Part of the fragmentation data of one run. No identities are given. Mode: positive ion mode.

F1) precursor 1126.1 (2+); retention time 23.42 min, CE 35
big peaks [over 25%]	1066.7
mid-size peaks [5 to 25%]	1106.7	1067.6	1107.7	996.2	995.4

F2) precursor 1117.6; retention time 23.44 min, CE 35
big peaks [over 25%]	415.3	397.4
mid-size peaks [5 to 25%]	577.2	955.4	379.2	809.5	723.3
small peaks [up to 5%]	937.1	808.8	647.4	543.5	361.1	1081.5

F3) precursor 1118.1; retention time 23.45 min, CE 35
big peaks [over 25%]	415.3	577.4
mid-size peaks [5 to 25%]	397.3	416.4	809.1	379.1	723.3	629.3	954.6	578.4
small peaks [up to 5%]	361.1

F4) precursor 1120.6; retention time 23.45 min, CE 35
big peaks [over 25%]	415.3	416.3	578.4
mid-size peaks [5 to 25%]	577.4	398.3	397.3	956.2	810.3	724.2	379.3	808.1	417.4	809.3	361.1	378.7	576.7	957.3	630.1	723.4	938.4
small peaks [up to 5%]	955.0	1082.3	1102.6	665.4

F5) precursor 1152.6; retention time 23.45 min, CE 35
big peaks [over 25%]	1117.3
mid-size peaks [5 to 25%]	577.3
small peaks [up to 5%]	415.4	955.1

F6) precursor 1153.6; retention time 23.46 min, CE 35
big peaks [over 25%]	1117.4
mid-size peaks [5 to 25%]	1118.4	577.4	1116.7	415.4

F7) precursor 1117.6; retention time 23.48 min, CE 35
big peaks [over 25%]	415.3
mid-size peaks [5 to 25%]	577.5	397.4	809.2	723.2	955.2	379.2
small peaks [up to 5%]	807.5	629.4

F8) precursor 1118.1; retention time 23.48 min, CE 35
big peaks [over 25%]	415.3	577.4
mid-size peaks [5 to 25%]	397.3	809.3	416.4	723.4	955.3	361.0	807.4	378.9
small peaks [up to 5%]	578.3

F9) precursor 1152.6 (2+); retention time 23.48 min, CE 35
big peaks [over 25%]	1117.3
mid-size peaks [5 to 25%]	415.3	577.2

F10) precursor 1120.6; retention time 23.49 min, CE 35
big peaks [over 25%]	416.4	415.3	578.3	577.4
mid-size peaks [5 to 25%]	397.2	398.3	810.4	724.4	417.3	808.5	723.3	956.2	379.1	579.4	957.2	809.5	560.5	972.3	542.4	955.4	362.3
small peaks [up to 5%]	954.4	541.6	380.2	792.5	648.2	361.2	725.3

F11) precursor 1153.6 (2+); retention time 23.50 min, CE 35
big peaks [over 25%]	1117.3
mid-size peaks [5 to 25%]	1118.5	577.3
small peaks [up to 5%]	415.3

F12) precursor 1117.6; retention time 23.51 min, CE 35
big peaks [over 25%]	415.4	577.3
mid-size peaks [5 to 25%]	397.3	809.2	379.0	955.0	723.4	647.5	937.4
small peaks [up to 5%]	807.3	541.1	1081.3

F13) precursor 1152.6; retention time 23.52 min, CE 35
big peaks [over 25%]	1117.3
mid-size peaks [5 to 25%]	415.4	577.4

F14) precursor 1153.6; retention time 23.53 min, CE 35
big peaks [over 25%]	1117.3
mid-size peaks [5 to 25%]	1118.4	415.4	577.3

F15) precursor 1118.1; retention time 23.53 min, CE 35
big peaks [over 25%]	415.3	577.3
mid-size peaks [5 to 25%]	397.2	416.3	955.3	379.2	809.1	723.3	578.5	361.1
small peaks [up to 5%]	647.2	629.4	540.7

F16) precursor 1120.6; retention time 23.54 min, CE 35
big peaks [over 25%]	416.3	415.3	578.4	577.3	398.4
mid-size peaks [5 to 25%]	397.3	956.0	417.4	810.3	379.1	808.4	724.2	1101.5	809.4	361.0	380.3	649.3	811.3	579.6	630.4	954.7	648.4
small peaks [up to 5%]	665.4	541.6	666.4	524.0	1082.3	957.1

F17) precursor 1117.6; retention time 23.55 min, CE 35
big peaks [over 25%]	415.4	577.4
mid-size peaks [5 to 25%]	397.4	955.3	379.2	809.4	807.3	723.4	361.1	541.1
small peaks [up to 5%]	647.3	1081.4

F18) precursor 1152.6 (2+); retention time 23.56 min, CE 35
big peaks [over 25%]	1117.2
mid-size peaks [5 to 25%]	415.3	577.4

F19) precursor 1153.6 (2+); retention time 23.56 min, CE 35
big peaks [over 25%]	1117.3	1118.3
mid-size peaks [5 to 25%]	577.4	415.4

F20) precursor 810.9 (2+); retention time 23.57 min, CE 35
big peaks [over 25%]	736.6	680.1	737.6
mid-size peaks [5 to 25%]	666.0	1164.5	1165.6	787.9	722.4	788.6	681.1	723.3	1221.6	1065.5	793.6	792.8	1222.6	1066.5	994.6
small peaks [up to 5%]	727.8	1166.7

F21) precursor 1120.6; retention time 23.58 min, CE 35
big peaks [over 25%]	416.4	415.5	398.4	578.3	577.4
mid-size peaks [5 to 25%]	397.3	417.3	955.8	810.4	1101.4	724.4	379.3	956.4	665.4	1102.5	414.8	361.2	1044.3	808.4	579.2	1064.5	666.4	811.4	706.3	957.3	380.2	1082.3	775.5

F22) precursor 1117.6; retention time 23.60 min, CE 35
big peaks [over 25%]	415.4	577.4
mid-size peaks [5 to 25%]	397.4	1081.4	809.2	954.8	361.3	723.1	955.4	647.3
small peaks [up to 5%]	629.4	807.2	378.9	541.0

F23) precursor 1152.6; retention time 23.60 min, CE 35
big peaks [over 25%]	1117.3
mid-size peaks [5 to 25%]	415.3	577.4

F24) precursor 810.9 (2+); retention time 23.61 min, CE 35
big peaks [over 25%]	736.7	680.1
mid-size peaks [5 to 25%]	1164.6	737.6	722.7	666.1	1165.6	788.6	787.9	1065.5	1221.6	681.2	793.0	994.5	1222.5	727.7	667.0
small peaks [up to 5%]	1066.6	1166.6

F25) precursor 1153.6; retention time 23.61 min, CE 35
big peaks [over 25%]	1117.3	1118.3
mid-size peaks [5 to 25%]	577.3	415.4

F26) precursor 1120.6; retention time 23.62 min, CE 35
big peaks [over 25%]	415.3	416.4	578.4
mid-size peaks [5 to 25%]	577.4	397.4	1101.8	398.4	724.3	379.1	810.5	417.5	809.8	811.4	579.2	665.3	956.4	808.6	1102.6	1084.6	938.3	725.4	666.2
small peaks [up to 5%]	807.5	957.1	630.3	1044.4	1082.3	1043.5

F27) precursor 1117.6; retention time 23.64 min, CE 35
big peaks [over 25%]	415.4	577.4	397.4
mid-size peaks [5 to 25%]	379.1	809.4	541.2	954.6	955.3	416.3	361.2	561.2
small peaks [up to 5%]	665.3	791.2	807.2

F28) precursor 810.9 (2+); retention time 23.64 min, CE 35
big peaks [over 25%]	736.6	680.1
mid-size peaks [5 to 25%]	1164.6	722.7	666.2	737.6	788.2	1165.6	681.1	1065.6	1221.6	793.6	789.1	727.8	1222.6
small peaks [up to 5%]	994.5	723.7	1066.6

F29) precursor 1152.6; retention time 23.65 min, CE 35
big peaks [over 25%]	1117.3
mid-size peaks [5 to 25%]	415.4	577.1

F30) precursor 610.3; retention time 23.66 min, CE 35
big peaks [over 25%]	397.3	448.3	398.3	577.3
mid-size peaks [5 to 25%]	449.3	195.1	436.1	365.2	368.3	578.3	236.2	396.6	592.3	437.2
small peaks [up to 5%]	450.4	395.3	399.3	591.2

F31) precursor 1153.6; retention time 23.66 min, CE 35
big peaks [over 25%]	1117.3	1118.3
mid-size peaks [5 to 25%]	577.4
small peaks [up to 5%]	415.4

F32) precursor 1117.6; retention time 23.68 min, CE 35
big peaks [over 25%]	415.3	397.3
mid-size peaks [5 to 25%]	577.3	723.3	955.3	647.2	379.2	807.1	361.0	809.3	413.4
small peaks [up to 5%]	954.4	540.7	791.3

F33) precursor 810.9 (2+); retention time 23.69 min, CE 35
big peaks [over 25%]	736.6	679.8	680.6
mid-size peaks [5 to 25%]	788.2	1164.6	737.5	722.7	666.0	1165.5	1065.5	1221.6	666.6	1222.6	793.1	794.3
small peaks [up to 5%]	727.7

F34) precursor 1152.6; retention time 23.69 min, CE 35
big peaks [over 25%]	1117.3
mid-size peaks [5 to 25%]	1132.8	577.2	415.4
small peaks [up to 5%]	1055.9

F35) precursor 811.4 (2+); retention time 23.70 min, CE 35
big peaks [over 25%]	736.6	679.9	680.6
mid-size peaks [5 to 25%]	1164.5	737.6	666.1	722.4	1165.6	788.6	793.6	787.8	1065.6	1221.6	723.2	1066.6
small peaks [up to 5%]	727.7	1222.6

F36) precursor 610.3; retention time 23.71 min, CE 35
big peaks [over 25%]	397.3	448.3	449.3
mid-size peaks [5 to 25%]	398.3	577.3	195.1	436.2	365.3	368.3	236.2	578.4	399.3
small peaks [up to 5%]	592.4

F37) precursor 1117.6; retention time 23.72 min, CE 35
big peaks [over 25%]	415.4	577.4
mid-size peaks [5 to 25%]	397.3	379.0	433.3	955.4	954.4	723.4	647.1
small peaks [up to 5%]	739.5	809.2	361.1	559.2

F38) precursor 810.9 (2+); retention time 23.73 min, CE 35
big peaks [over 25%]	736.6	680.1
mid-size peaks [5 to 25%]	737.4	1164.6	666.2	788.2	681.0	722.7	1165.6	1221.6	1065.5	793.1	727.8	1222.7
small peaks [up to 5%]	1066.6	994.5	1166.6	667.3

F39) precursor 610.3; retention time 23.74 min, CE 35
big peaks [over 25%]	448.2	397.3
mid-size peaks [5 to 25%]	449.3	577.3	398.4	436.2	195.1	365.3	578.4	368.2	396.6	236.3
small peaks [up to 5%]	591.4	592.4

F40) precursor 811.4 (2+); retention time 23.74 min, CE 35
big peaks [over 25%]	737.2	736.4	680.6	679.8	722.7	1164.5
mid-size peaks [5 to 25%]	666.1	788.1	1165.6	793.3	727.8	1065.6	1221.6	667.1	1222.6	308.3	1166.7	994.5	794.2	681.6	723.7
small peaks [up to 5%]	789.1	1066.5	538.4

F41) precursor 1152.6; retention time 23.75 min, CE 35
big peaks [over 25%]	1117.4
mid-size peaks [5 to 25%]	415.4	1134.6	577.3	1132.5
small peaks [up to 5%]	1135.6	1125.6

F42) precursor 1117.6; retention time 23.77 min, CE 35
big peaks [over 25%]	415.4
mid-size peaks [5 to 25%]	397.3	577.3	882.7	807.6	954.9	416.4	809.3	361.3	401.1	961.5	728.8	379.3	937.3
small peaks [up to 5%]	541.0	381.5	413.4	810.7	880.5	955.6	669.0	543.4

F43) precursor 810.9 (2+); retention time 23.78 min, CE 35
big peaks [over 25%]	736.6	680.1
mid-size peaks [5 to 25%]	1164.6	722.7	788.1	666.2	1165.6	681.1	737.7	1065.5	1221.6	793.6	792.8	666.9
small peaks [up to 5%]	1066.6	789.0	1222.7	727.7

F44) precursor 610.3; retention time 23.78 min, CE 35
big peaks [over 25%]	397.3	448.3
mid-size peaks [5 to 25%]	398.3	577.3	449.3	195.1	436.2	365.2	368.3	578.4	236.2
small peaks [up to 5%]	450.3	434.3	437.3	592.5

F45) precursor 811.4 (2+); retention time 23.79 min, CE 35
big peaks [over 25%]	736.7	680.6	679.8
mid-size peaks [5 to 25%]	737.6	666.3	722.7	1164.6	788.1	1165.6	727.7	1066.6	1221.6	1222.6	1065.6	1166.6	681.6
small peaks [up to 5%]	792.5	793.2	788.9	994.6	308.0

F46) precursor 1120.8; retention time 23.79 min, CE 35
big peaks [over 25%]	1102.7	415.2	416.3	666.5	1044.5	1084.8	1101.7	397.7	665.4	577.4
mid-size peaks [5 to 25%]	893.4	956.2	810.3	417.5	578.4	1014.4	808.6	1083.9	892.4	891.5	724.1	541.2	1062.7	885.3	630.4	434.2	648.5	396.1

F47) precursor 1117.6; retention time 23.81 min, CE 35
big peaks [over 25%]	415.4
mid-size peaks [5 to 25%]	397.3	955.5	811.5	809.1	878.8	647.5	723.4	361.3	541.1	1085.4	578.4	954.7	880.3	577.3	379.1	665.3	849.7	416.3	543.5	411.6	888.6	631.3
small peaks [up to 5%]	807.4	924.9	1064.6

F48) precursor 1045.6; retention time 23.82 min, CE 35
big peaks [over 25%]	883.4	429.3
mid-size peaks [5 to 25%]	591.2	884.5	411.1	393.4	557.4	737.5
small peaks [up to 5%]	430.2	736.5	803.6

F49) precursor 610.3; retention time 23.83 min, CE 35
big peaks [over 25%]	397.3	448.3	398.3	449.3
mid-size peaks [5 to 25%]	577.3	195.1	368.2	365.3	436.4	236.2	578.4	366.3
small peaks [up to 5%]	435.7	450.3

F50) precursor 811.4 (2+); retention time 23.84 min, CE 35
big peaks [over 25%]	680.1	737.1	736.4	788.2	1164.6	666.1	722.6
mid-size peaks [5 to 25%]	681.0	1165.5	793.3	1065.6	738.0	1221.6	1222.6	727.8	1166.5	794.2	994.5	789.2	667.0	723.6
small peaks [up to 5%]	1066.6

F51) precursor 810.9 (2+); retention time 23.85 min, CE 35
big peaks [over 25%]	736.7	679.8	680.6
mid-size peaks [5 to 25%]	737.6	1164.6	722.7	666.1	788.1	1165.6	793.6	1221.6	1065.6	666.9	789.2	994.5
small peaks [up to 5%]	723.5	1166.6	727.7	1066.5	1222.7	681.6

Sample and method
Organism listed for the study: Solanum melongena
Mass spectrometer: LTQ-FT (Thermo Fisher Scientific)
Sample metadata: cultivar: Senryounigou; tissue: peel of fruit; organism: Solanum melongena
Data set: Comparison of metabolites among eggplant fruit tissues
